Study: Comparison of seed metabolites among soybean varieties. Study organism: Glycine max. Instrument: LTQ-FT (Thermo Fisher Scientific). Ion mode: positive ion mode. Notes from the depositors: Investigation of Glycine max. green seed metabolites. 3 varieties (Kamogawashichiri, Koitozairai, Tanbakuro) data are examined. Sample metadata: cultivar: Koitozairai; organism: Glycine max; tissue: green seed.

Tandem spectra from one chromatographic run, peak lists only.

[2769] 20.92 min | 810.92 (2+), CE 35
strong (>30%): 737.12 736.34 680.08
medium (5-30%): 1165.61 1164.57 787.86 723.08 681.04 666.67 665.85

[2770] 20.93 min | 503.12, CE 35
strong (>30%): 255.12
medium (5-30%): 256.18

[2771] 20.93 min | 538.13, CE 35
strong (>30%): 177.09
medium (5-30%): 518.97 501.09 369.02 342.94
weak (<5%): 520.01 502.22 325.08 178.09 151.03

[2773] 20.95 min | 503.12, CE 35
strong (>30%): 255.12
medium (5-30%): 256.14

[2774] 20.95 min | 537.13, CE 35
strong (>30%): 177.17
medium (5-30%): 518.98 501.20 369.13 343.04 287.16
weak (<5%): 351.22 325.12 288.18 151.10

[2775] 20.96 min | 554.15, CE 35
strong (>30%): 536.61 177.17
medium (5-30%): 536.00 535.08 519.07 518.25 501.25 369.04 367.13 343.08

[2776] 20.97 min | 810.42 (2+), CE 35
strong (>30%): 736.62 680.15
medium (5-30%): 1165.57 1164.59 1065.51 788.11 737.61 722.58 681.01 666.04

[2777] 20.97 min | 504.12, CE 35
strong (>30%): 255.16
medium (5-30%): 256.15
weak (<5%): 257.15

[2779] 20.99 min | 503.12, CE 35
strong (>30%): 255.12
medium (5-30%): 256.14

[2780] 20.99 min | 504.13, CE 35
strong (>30%): 255.16
medium (5-30%): 256.13
weak (<5%): 257.21

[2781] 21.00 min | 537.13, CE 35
strong (>30%): 177.11
medium (5-30%): 519.01 501.08 369.12 343.02 287.12
weak (<5%): 351.12 325.22 288.24 151.07

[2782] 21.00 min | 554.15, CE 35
strong (>30%): 536.50 177.19
medium (5-30%): 535.09 519.09 518.16 369.04 367.20 343.11
weak (<5%): 501.12 325.27

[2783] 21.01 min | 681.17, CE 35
strong (>30%): 535.01 519.09 287.24 271.18
medium (5-30%): 520.20 433.11 272.10
weak (<5%): 434.33 329.25 288.26

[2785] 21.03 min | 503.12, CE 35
strong (>30%): 255.11
medium (5-30%): 256.12

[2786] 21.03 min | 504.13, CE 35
strong (>30%): 255.14
medium (5-30%): 256.14
weak (<5%): 257.18

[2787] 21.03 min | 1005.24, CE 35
strong (>30%): 503.03
weak (<5%): 826.26 811.00 594.73 482.18 434.97

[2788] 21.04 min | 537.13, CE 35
strong (>30%): 287.14 177.14
medium (5-30%): 518.96 517.48 501.13 369.23 343.11 325.21 288.27
weak (<5%): 151.18

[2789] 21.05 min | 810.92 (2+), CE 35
strong (>30%): 1164.55 737.12 736.39 680.13 666.15
medium (5-30%): 1165.67 793.14 787.99 722.68 681.02

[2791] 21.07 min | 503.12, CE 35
strong (>30%): 255.09
medium (5-30%): 256.14

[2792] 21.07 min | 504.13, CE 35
strong (>30%): 255.09
medium (5-30%): 256.18
weak (<5%): 257.28

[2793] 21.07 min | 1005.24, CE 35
strong (>30%): 503.16
weak (<5%): 859.39 806.10 415.13

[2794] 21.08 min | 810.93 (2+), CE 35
strong (>30%): 736.65 680.12
medium (5-30%): 1221.67 1165.60 1164.57 1065.54 788.12 737.55 722.65 666.03

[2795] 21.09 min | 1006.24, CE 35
strong (>30%): 503.04
medium (5-30%): 504.05

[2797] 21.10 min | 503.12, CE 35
strong (>30%): 255.11
medium (5-30%): 256.13

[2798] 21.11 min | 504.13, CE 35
strong (>30%): 255.18
medium (5-30%): 256.18
weak (<5%): 257.26

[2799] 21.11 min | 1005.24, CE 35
strong (>30%): 503.16
weak (<5%): 817.85

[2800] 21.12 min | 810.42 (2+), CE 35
strong (>30%): 736.63 680.10
medium (5-30%): 1165.52 1164.55 1065.46 788.08 737.60 722.63 681.16 666.14

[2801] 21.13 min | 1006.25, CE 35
strong (>30%): 503.09
medium (5-30%): 504.18

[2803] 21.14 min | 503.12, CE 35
strong (>30%): 255.11
medium (5-30%): 256.20

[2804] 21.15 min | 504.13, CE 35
strong (>30%): 255.14
medium (5-30%): 256.14
weak (<5%): 257.07

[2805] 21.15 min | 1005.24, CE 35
strong (>30%): 503.06

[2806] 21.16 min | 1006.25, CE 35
strong (>30%): 503.09
medium (5-30%): 504.12

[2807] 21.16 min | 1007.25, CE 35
strong (>30%): 503.09
medium (5-30%): 504.17
weak (<5%): 505.20

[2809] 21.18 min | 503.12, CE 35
strong (>30%): 255.11
medium (5-30%): 256.12

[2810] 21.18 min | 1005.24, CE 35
strong (>30%): 503.15

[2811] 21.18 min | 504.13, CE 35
strong (>30%): 255.11
medium (5-30%): 256.15
weak (<5%): 257.29

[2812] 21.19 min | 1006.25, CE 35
strong (>30%): 503.09
medium (5-30%): 504.06

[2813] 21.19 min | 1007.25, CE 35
strong (>30%): 503.13
medium (5-30%): 504.22

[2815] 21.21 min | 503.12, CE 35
strong (>30%): 255.13
medium (5-30%): 256.16

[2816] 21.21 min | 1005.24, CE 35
strong (>30%): 503.10

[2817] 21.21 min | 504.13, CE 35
strong (>30%): 255.17
medium (5-30%): 256.15
weak (<5%): 257.22

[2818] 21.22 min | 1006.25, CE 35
strong (>30%): 503.12
weak (<5%): 504.16

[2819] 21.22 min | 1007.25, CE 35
strong (>30%): 503.08
medium (5-30%): 504.10

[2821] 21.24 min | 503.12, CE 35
strong (>30%): 255.13
medium (5-30%): 256.11

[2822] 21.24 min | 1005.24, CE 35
strong (>30%): 503.11

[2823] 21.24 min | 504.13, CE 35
strong (>30%): 255.14
medium (5-30%): 256.15
weak (<5%): 257.19

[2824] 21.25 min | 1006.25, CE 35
strong (>30%): 503.08
medium (5-30%): 504.04

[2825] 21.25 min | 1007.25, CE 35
strong (>30%): 503.13
medium (5-30%): 504.10

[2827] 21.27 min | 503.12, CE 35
strong (>30%): 255.14
medium (5-30%): 256.22

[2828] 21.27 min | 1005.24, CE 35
strong (>30%): 503.13

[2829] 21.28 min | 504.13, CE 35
strong (>30%): 255.17
medium (5-30%): 256.13
weak (<5%): 257.20

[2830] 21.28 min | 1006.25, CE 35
strong (>30%): 503.13
weak (<5%): 504.11

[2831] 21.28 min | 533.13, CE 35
strong (>30%): 285.13
medium (5-30%): 286.13

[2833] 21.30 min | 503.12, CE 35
strong (>30%): 255.10
medium (5-30%): 256.15

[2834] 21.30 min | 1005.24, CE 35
strong (>30%): 503.11

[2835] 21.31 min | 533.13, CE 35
strong (>30%): 285.10
medium (5-30%): 286.22

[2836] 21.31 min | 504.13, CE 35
strong (>30%): 255.15
medium (5-30%): 256.15
weak (<5%): 257.24

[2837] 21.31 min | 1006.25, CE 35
strong (>30%): 503.08
weak (<5%): 504.21

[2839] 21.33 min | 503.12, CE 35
strong (>30%): 255.14
medium (5-30%): 256.15

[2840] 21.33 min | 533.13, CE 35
strong (>30%): 285.13
medium (5-30%): 286.15
